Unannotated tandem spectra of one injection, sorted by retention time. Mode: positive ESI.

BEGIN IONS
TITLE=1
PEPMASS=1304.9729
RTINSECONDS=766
266.9098 6
296.9115 5
622.0283 24
623.0328 6
683.9587 21
685.9625 6
701.9641 100
702.9642 20
703.9596 50
704.9727 11
711.9597 11
713.9595 4
724.9865 4
729.9216 4
1304.9821 19
END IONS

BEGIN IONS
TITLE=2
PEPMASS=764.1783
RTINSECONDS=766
167.0542 64
225.0415 44
239.0922 56
299.0612 86
300.0613 56
301.0576 73
302.0594 31
359.0293 50
360.0289 50
361.0322 42
362.0286 39
540.0098 36
602.0196 51
677.9622 81
695.9767 93
721.9470 50
739.9634 43
764.1751 100
END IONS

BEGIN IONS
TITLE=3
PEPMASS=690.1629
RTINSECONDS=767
225.0424 19
226.0430 21
239.0962 53
241.0949 22
299.0660 20
357.0681 24
359.0284 29
360.0327 50
361.0309 60
362.0263 43
363.0239 26
431.0872 41
540.0054 87
582.0181 21
602.0226 100
603.0314 18
649.9905 29
690.1564 97
END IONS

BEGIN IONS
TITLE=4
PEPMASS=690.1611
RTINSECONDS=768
169.0521 18
225.0402 27
239.0955 28
240.0932 21
357.0666 22
359.0284 17
360.0295 36
361.0242 28
362.0228 30
431.0877 25
477.9861 26
519.9963 28
540.0052 100
582.0134 18
602.0219 98
622.0384 30
675.9420 24
690.1570 79
END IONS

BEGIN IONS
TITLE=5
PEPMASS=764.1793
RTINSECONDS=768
167.0533 32
225.0429 27
227.0419 24
241.0904 37
299.0643 82
300.0655 66
301.0589 59
346.9706 28
357.0669 25
360.0278 38
361.0221 29
540.0026 27
602.0255 63
677.9604 79
695.9764 90
721.9528 38
739.9598 49
764.1746 100
END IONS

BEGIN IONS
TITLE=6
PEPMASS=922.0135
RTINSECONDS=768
180.0991 7
247.2137 8
301.0686 6
301.1431 8
319.1238 6
371.1038 6
437.4259 7
469.9137 8
520.2880 6
622.0378 23
623.0352 9
729.9421 7
749.8898 6
839.8463 6
855.2733 6
861.6732 7
864.3092 6
922.0060 100
END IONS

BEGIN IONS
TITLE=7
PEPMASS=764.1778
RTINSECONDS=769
167.0561 78
225.0425 49
239.0960 44
241.0896 36
299.0609 72
300.0588 41
301.0585 89
302.0630 26
360.0258 45
361.0323 40
417.0352 39
540.0007 28
602.0336 36
677.9640 75
695.9731 90
721.9511 46
739.9736 47
764.1819 100
END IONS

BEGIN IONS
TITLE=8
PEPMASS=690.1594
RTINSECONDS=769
167.0539 19
227.0412 20
239.0949 26
241.0958 35
299.0648 18
356.0696 16
359.0309 27
360.0322 19
361.0274 54
455.9923 16
477.9886 16
520.0005 28
540.0060 73
602.0207 100
603.0233 16
648.9883 19
649.9935 16
690.1608 76
END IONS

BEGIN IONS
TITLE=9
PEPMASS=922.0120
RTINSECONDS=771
225.0363 7
239.0971 6
286.8770 5
288.8719 6
295.9242 5
296.0325 6
296.8849 6
301.1444 12
430.0829 6
453.8608 6
522.2459 8
622.0240 18
662.8311 5
678.9512 6
705.9873 7
729.9277 6
778.6827 7
922.0055 100
END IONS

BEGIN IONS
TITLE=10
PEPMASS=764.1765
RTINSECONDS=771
167.0554 64
239.0960 55
240.0965 31
299.0617 68
300.0644 51
301.0592 78
302.0571 30
359.0303 39
360.0309 38
361.0259 82
362.0232 28
540.0070 34
602.0278 79
677.9647 100
695.9745 95
721.9570 59
739.9664 76
764.1799 86
END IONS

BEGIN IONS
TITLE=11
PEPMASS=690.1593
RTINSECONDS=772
225.0434 26
226.0476 20
239.0928 23
240.0952 27
301.0578 22
357.0705 23
359.0244 26
360.0294 40
361.0218 60
362.0255 35
431.0865 19
477.9954 33
520.0063 20
540.0043 93
602.0204 100
603.0266 20
622.0296 26
690.1595 74
END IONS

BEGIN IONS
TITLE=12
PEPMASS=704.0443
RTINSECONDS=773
149.0450 6
168.9492 7
193.0025 7
239.0944 9
286.0058 6
289.9515 8
355.0682 6
356.0681 8
486.0879 6
502.7021 7
519.8373 7
549.3183 6
549.9130 9
552.7104 7
602.0251 14
622.0319 32
644.0115 100
645.0195 16
END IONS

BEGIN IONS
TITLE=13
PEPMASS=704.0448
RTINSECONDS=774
149.0415 5
192.9596 6
208.9582 6
280.8839 5
347.9295 6
355.0764 6
458.9533 5
477.9934 7
499.0050 6
539.9907 9
574.0403 7
574.3503 4
602.0209 9
603.0437 5
622.0206 14
644.0136 100
645.0090 8
685.9725 8
END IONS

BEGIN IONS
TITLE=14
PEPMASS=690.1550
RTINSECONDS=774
225.0399 24
226.0423 15
239.0936 12
240.0959 17
357.0690 12
359.0251 28
360.0288 19
361.0249 38
362.0272 14
393.9760 11
477.9895 18
520.0023 28
540.0069 87
582.0063 26
602.0220 100
622.0233 12
648.9884 10
690.1607 63
END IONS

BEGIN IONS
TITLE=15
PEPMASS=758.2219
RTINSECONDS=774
167.0549 40
225.0428 30
239.0949 41
240.0956 8
281.0519 11
285.0105 11
299.0613 100
300.0639 20
301.0613 13
344.9761 12
355.0704 26
356.0715 12
359.0289 55
360.0277 14
361.0247 8
415.0371 29
416.0363 12
429.0882 15
END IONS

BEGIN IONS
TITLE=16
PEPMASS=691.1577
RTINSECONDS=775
226.0407 12
241.0937 11
361.0247 16
393.9702 13
431.0912 10
455.9873 10
477.9949 14
519.9997 16
540.0081 78
541.0079 9
582.0143 17
602.0244 70
603.0341 15
622.0328 16
648.9901 28
649.9800 15
689.1575 100
691.1562 43
END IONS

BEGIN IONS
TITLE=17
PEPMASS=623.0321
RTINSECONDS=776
287.9471 5
289.9443 7
291.9384 4
331.9545 13
351.9617 9
353.9555 5
393.9707 22
395.9683 4
413.9776 15
415.9726 16
455.9881 21
457.9845 6
475.9934 23
477.9893 39
540.0062 100
541.0080 12
558.0167 37
623.0319 92
END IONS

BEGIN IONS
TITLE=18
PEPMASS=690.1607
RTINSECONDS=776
169.0533 17
227.0408 35
239.0937 17
241.0932 16
355.0738 17
357.0710 20
359.0245 17
361.0246 62
362.0256 27
431.0815 22
432.0863 20
477.9887 21
519.9924 18
540.0083 66
602.0222 100
603.0265 16
648.9852 21
690.1573 71
END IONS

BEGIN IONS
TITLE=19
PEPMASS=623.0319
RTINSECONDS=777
289.9441 7
290.9279 5
291.9385 5
331.9541 13
351.9601 8
353.9550 5
393.9702 24
413.9765 13
415.9719 11
455.9867 21
457.9827 6
475.9929 22
477.9888 37
540.0052 100
541.0081 11
558.0164 35
559.0228 5
623.0314 85
END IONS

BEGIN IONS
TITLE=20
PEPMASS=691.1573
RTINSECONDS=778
239.0951 12
241.0881 13
361.0240 12
432.0851 9
457.9788 15
477.9881 18
517.9971 10
520.0019 22
540.0066 73
582.0173 26
602.0221 87
603.0278 24
622.0386 10
651.0089 10
673.9510 10
675.9528 18
689.1619 100
691.1600 55
END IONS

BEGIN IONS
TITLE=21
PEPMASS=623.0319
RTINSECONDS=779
287.9485 4
289.9434 7
331.9538 12
333.9465 4
351.9605 8
353.9545 5
393.9698 22
413.9760 14
415.9719 15
455.9881 20
457.9838 6
475.9935 22
477.9894 36
478.9873 5
540.0056 100
541.0073 12
558.0166 32
623.0311 97
END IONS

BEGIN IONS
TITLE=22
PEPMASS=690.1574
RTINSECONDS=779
167.0553 29
226.0403 14
241.0919 20
357.0674 18
358.0601 20
359.0262 33
360.0245 21
361.0272 43
393.9663 14
457.9881 15
477.9941 24
519.9962 37
540.0055 100
582.0184 28
602.0253 88
603.0187 23
649.9870 22
690.1595 43
END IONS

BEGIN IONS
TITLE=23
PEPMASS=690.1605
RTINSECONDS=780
225.0446 23
227.0416 19
240.0957 26
356.0697 15
357.0667 26
360.0255 15
361.0270 40
362.0292 23
432.0839 19
477.9929 23
519.9966 18
540.0056 100
582.0193 24
602.0256 73
603.0247 25
648.9929 22
675.9541 15
690.1597 68
END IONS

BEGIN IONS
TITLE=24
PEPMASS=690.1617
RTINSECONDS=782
167.0572 40
225.0394 18
227.0400 22
239.0932 21
300.0565 20
301.0638 26
356.0755 14
359.0305 21
360.0244 26
361.0283 18
430.0845 16
457.9915 15
477.9872 24
519.9974 20
540.0035 78
582.0204 26
602.0214 100
690.1610 73
END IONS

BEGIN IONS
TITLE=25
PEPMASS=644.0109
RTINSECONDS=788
201.0231 5
221.0871 6
237.0860 6
289.9654 5
364.9074 5
392.8260 5
477.9911 12
498.8131 5
504.7486 5
506.2651 5
518.0013 6
540.0212 6
602.0217 36
602.1241 5
637.9738 5
639.9782 5
644.0111 100
END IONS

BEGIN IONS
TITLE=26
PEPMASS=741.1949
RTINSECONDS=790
149.0461 8
167.0541 47
225.0418 21
239.0938 34
281.0547 14
285.0072 10
299.0621 100
300.0630 26
301.0558 8
341.0149 7
344.9790 16
355.0677 12
359.0277 42
360.0266 13
361.0347 9
415.0354 15
416.0376 9
429.0870 9
END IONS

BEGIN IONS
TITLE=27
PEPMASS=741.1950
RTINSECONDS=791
149.0458 15
167.0547 55
225.0396 23
239.0974 37
281.0497 11
285.0061 6
299.0622 100
300.0590 23
301.0620 14
341.0197 10
344.9756 14
355.0742 15
359.0295 40
360.0270 15
361.0271 9
415.0354 14
416.0417 8
622.0306 7
END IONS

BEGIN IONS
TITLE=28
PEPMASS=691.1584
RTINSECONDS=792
167.0567 16
169.0577 17
240.0967 18
361.0245 24
363.0269 14
413.9691 10
416.9610 12
431.0884 12
499.9860 12
519.9977 11
539.9998 47
582.0201 17
602.0193 89
603.0209 14
649.9980 10
675.9465 18
689.1547 100
691.1561 36
END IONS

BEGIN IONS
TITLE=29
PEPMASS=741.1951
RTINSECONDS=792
149.0436 14
167.0541 44
225.0432 25
226.0402 9
239.0957 48
281.0482 10
285.0127 12
299.0627 100
300.0632 20
301.0625 15
344.9783 17
355.0643 10
356.0715 9
359.0250 52
360.0302 13
361.0262 13
415.0375 11
416.0372 12
END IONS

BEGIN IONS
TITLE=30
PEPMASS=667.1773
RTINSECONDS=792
149.0443 5
167.0537 30
225.0440 15
239.0953 14
240.1021 6
285.0089 15
299.0634 18
303.0193 5
341.0194 6
342.9987 4
355.0670 15
359.0284 67
360.0277 16
361.0245 21
429.0880 9
540.0093 17
622.0308 100
623.0312 15
END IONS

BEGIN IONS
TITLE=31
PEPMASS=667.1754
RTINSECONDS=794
149.0456 7
167.0558 22
225.0414 10
239.0974 13
285.0103 11
299.0608 10
303.0218 6
341.0182 9
342.0213 6
355.0675 13
359.0296 53
360.0291 14
361.0229 11
418.9947 5
429.0865 6
540.0076 9
622.0299 100
623.0368 13
END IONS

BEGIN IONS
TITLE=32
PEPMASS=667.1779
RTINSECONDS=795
167.0541 18
225.0444 18
239.0968 18
285.0102 12
286.0109 5
299.0633 7
341.0153 10
343.0060 7
355.0666 11
356.0663 6
359.0270 45
360.0325 22
361.0320 7
429.0909 7
540.0106 8
602.0198 6
622.0280 100
623.0345 18
END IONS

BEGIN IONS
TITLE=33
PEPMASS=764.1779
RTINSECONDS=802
167.0563 71
239.0962 40
240.0938 29
241.0907 40
299.0624 87
300.0623 30
301.0620 100
357.0713 33
359.0230 30
360.0319 43
417.0403 34
602.0235 37
622.0277 31
677.9671 75
695.9754 81
721.9629 41
739.9591 55
764.1740 80
END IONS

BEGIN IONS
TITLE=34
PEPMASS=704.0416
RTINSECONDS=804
167.0580 12
214.8921 5
223.0712 6
268.9728 6
338.9734 5
341.2435 6
357.0480 5
369.1578 5
410.0303 6
418.9973 6
518.9242 5
550.9023 5
583.1472 6
602.0176 31
622.0081 7
644.0092 100
645.0154 11
685.9850 9
END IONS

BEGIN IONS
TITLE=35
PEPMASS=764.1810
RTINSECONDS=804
167.0529 58
169.0551 24
239.0958 82
241.0934 23
299.0608 100
300.0628 55
301.0595 77
359.0294 35
360.0296 30
361.0252 52
362.0306 26
417.0295 26
602.0150 37
677.9596 29
695.9675 43
721.9527 26
739.9683 38
764.1838 75
END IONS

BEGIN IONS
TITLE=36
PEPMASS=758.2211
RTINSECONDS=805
167.0553 48
168.0546 9
225.0429 23
239.0948 41
281.0507 11
299.0615 100
300.0633 22
301.0580 18
344.9783 11
355.0693 29
356.0711 10
359.0285 66
360.0283 16
361.0268 9
415.0356 26
429.0863 12
430.0881 10
503.1078 9
END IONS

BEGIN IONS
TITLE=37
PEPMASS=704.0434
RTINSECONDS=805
224.0634 6
287.0010 5
295.0327 7
487.9384 7
518.0314 9
582.0246 8
582.9014 5
602.0186 26
622.0240 15
644.0104 100
645.0204 16
668.9339 6
END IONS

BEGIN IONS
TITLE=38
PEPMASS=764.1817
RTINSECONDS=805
167.0549 100
168.0550 27
225.0413 44
240.0974 51
299.0633 75
300.0602 64
301.0575 73
355.0676 32
356.0706 28
357.0681 35
359.0240 54
360.0290 28
361.0287 64
431.0901 31
622.0283 32
721.9489 41
739.9545 34
764.1719 79
END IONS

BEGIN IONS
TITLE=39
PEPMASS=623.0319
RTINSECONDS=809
289.9440 7
290.9266 5
331.9537 13
351.9594 9
353.9558 6
373.9647 5
393.9698 24
413.9772 14
415.9716 14
455.9874 21
457.9810 5
475.9935 25
477.9896 40
540.0056 100
541.0078 12
558.0174 32
559.0187 4
623.0313 95
END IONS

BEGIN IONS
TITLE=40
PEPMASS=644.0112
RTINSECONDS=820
210.0903 6
237.0906 5
240.9807 5
259.1118 8
263.0780 6
268.9937 5
276.9982 5
281.0474 6
290.9795 5
343.7216 7
376.8264 7
456.9606 7
517.9953 6
524.8759 7
602.0247 27
603.0189 7
635.9950 6
644.0076 100
END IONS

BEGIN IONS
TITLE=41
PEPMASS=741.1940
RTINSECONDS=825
167.0542 46
221.0822 7
225.0455 28
226.0448 7
239.0956 34
240.0970 9
281.0523 14
282.0463 6
285.0073 12
299.0615 100
300.0630 29
301.0622 15
341.0146 9
344.9749 12
359.0314 55
360.0321 8
361.0265 6
415.0323 24
END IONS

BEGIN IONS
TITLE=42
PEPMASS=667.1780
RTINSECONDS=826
167.0564 15
225.0430 16
239.0916 11
285.0116 5
299.0598 10
341.0181 10
342.0134 5
342.9984 5
355.0665 8
359.0273 27
360.0365 10
361.0256 11
540.0004 12
558.0140 5
622.0294 100
623.0351 12
END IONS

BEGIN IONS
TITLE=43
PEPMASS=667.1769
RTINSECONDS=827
167.0563 16
225.0459 11
226.0424 7
239.0925 24
240.0978 5
285.0090 8
299.0603 11
303.0175 6
341.0151 11
355.0705 10
359.0305 35
360.0311 11
361.0251 5
418.9951 8
429.0905 5
540.0116 15
622.0301 100
623.0370 14
END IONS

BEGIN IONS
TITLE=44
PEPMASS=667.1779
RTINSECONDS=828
149.0459 6
167.0552 11
225.0401 18
239.0958 15
285.0100 13
299.0638 10
341.0146 8
342.0161 5
343.0214 5
355.0713 5
359.0282 53
360.0223 17
361.0229 8
429.0872 10
540.0110 10
558.0263 5
622.0276 100
623.0286 12
END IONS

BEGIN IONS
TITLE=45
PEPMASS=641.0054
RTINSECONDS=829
223.0697 10
237.0764 11
315.1107 10
344.0719 10
357.1248 9
417.0251 12
536.7935 10
542.0065 10
602.0222 100
603.0318 21
604.0426 11
END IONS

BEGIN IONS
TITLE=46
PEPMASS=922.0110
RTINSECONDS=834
142.9460 6
179.1065 8
223.0659 7
283.1441 7
301.1405 6
326.9552 6
356.0658 8
359.9527 7
363.1795 7
513.0197 6
644.0010 6
647.0736 6
652.4380 6
677.9725 6
705.9963 6
787.9380 8
837.7533 6
922.0092 100
END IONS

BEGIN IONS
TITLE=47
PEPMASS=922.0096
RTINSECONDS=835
301.1355 6
303.1121 8
305.1506 7
348.9620 6
361.0209 11
548.9824 8
622.0741 6
644.0152 10
789.9879 7
922.0092 100
END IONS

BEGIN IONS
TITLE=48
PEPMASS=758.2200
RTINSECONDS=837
149.0430 12
167.0549 49
168.0565 10
225.0417 32
239.0942 38
281.0512 14
299.0625 100
300.0616 21
301.0612 18
344.9760 17
355.0699 29
359.0293 64
360.0320 21
415.0386 27
416.0387 10
417.0331 9
429.0891 15
503.1084 10
END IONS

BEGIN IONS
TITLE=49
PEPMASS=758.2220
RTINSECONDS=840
167.0553 54
168.0542 16
225.0418 26
226.0402 10
239.0945 42
281.0525 14
299.0615 100
300.0634 30
301.0606 23
344.9774 11
355.0695 28
356.0669 10
359.0267 64
360.0318 11
415.0356 27
416.0368 11
429.0823 12
503.1017 12
END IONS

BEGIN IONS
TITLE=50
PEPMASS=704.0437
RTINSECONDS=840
127.9912 7
274.9097 7
341.2529 5
373.9604 5
384.0103 8
489.0634 6
520.0004 6
562.0184 5
582.0148 8
602.0161 27
641.0250 7
644.0130 100
645.0153 22
685.9677 5
686.9854 6
END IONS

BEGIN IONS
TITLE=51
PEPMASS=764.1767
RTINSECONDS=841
165.0835 28
167.0556 28
169.0553 24
226.0459 30
239.0978 29
299.0601 69
300.0603 88
301.0550 28
305.0146 29
358.0740 29
359.0217 26
360.0291 38
361.0312 31
362.0348 31
417.0323 24
677.9703 40
695.9745 55
764.1759 100
END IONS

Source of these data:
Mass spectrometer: maXis
Sample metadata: method: C18 reversed phase LC, maXis Q-TOF, ESI positive; run type: blank
Dataset: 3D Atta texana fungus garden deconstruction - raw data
